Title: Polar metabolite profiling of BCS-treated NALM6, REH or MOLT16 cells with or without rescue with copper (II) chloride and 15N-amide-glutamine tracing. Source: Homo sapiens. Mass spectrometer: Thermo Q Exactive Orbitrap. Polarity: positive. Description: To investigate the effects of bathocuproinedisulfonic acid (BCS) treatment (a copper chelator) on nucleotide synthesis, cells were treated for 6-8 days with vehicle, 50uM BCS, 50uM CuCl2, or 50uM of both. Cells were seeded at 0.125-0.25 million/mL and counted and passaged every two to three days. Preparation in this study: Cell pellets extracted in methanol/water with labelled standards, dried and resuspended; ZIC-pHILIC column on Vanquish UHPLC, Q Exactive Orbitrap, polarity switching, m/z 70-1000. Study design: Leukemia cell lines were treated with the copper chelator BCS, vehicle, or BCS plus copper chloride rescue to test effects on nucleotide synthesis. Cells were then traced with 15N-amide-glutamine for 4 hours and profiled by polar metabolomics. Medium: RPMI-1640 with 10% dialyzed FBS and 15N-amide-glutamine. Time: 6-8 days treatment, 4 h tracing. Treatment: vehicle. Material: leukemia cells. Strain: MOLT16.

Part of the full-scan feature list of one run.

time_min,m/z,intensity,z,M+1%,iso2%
9.36,203.067,1.5e6,-,-,-
9.36,382.041,1.3e6,-,-,-
9.36,199.022,1.3e6,-,-,-
9.36,218.066,1.3e6,-,-,-
9.36,232.042,1.2e6,-,-,-
9.36,276.070,1.1e6,-,-,-
9.36,275.087,1.1e6,-,-,-
9.36,322.075,1.1e6,-,-,-
9.41,263.086,2.5e7,1,11,1
9.41,347.071,6.0e6,-,-,-
9.41,245.076,2.9e6,-,-,-
9.41,378.082,2.4e6,1,18,-
9.41,329.060,2.1e6,-,-,-
9.44,87.055,4.7e6,-,-,-
9.44,257.076,4.6e6,1,10,-
9.44,191.067,3.9e6,1,7,-
9.44,210.061,1.6e6,-,-,-
9.44,239.066,1.6e6,1,10,-
9.49,120.066,2.1e6,-,-,-
9.51,294.081,3.7e6,1,10,-
9.51,85.076,2.3e6,-,-,-
9.53,130.050,1.4e8,1,0,-
9.53,84.044,1.6e7,-,-,-
9.53,165.088,4.8e6,-,-,-
9.53,224.076,4.0e6,1,7,-
9.53,156.077,3.3e6,-,-,-
9.53,250.091,3.1e6,1,9,-
9.53,150.065,2.5e6,-,-,-
9.53,508.110,2.0e6,-,-,-
9.53,136.064,1.9e6,-,-,-
9.56,148.055,1.7e6,-,-,-
9.58,131.053,4.4e6,1,15,-
9.61,149.064,1.6e7,1,1,-
9.61,154.074,7.5e6,-,-,-
9.63,148.061,2.7e8,1,0,-
9.63,102.055,1.4e7,-,-,-
9.63,99.079,2.1e6,-,-,-
9.63,76.039,1.2e6,-,-,-
9.66,84.044,1.3e7,1,6,-
9.66,180.087,6.5e6,1,6,-
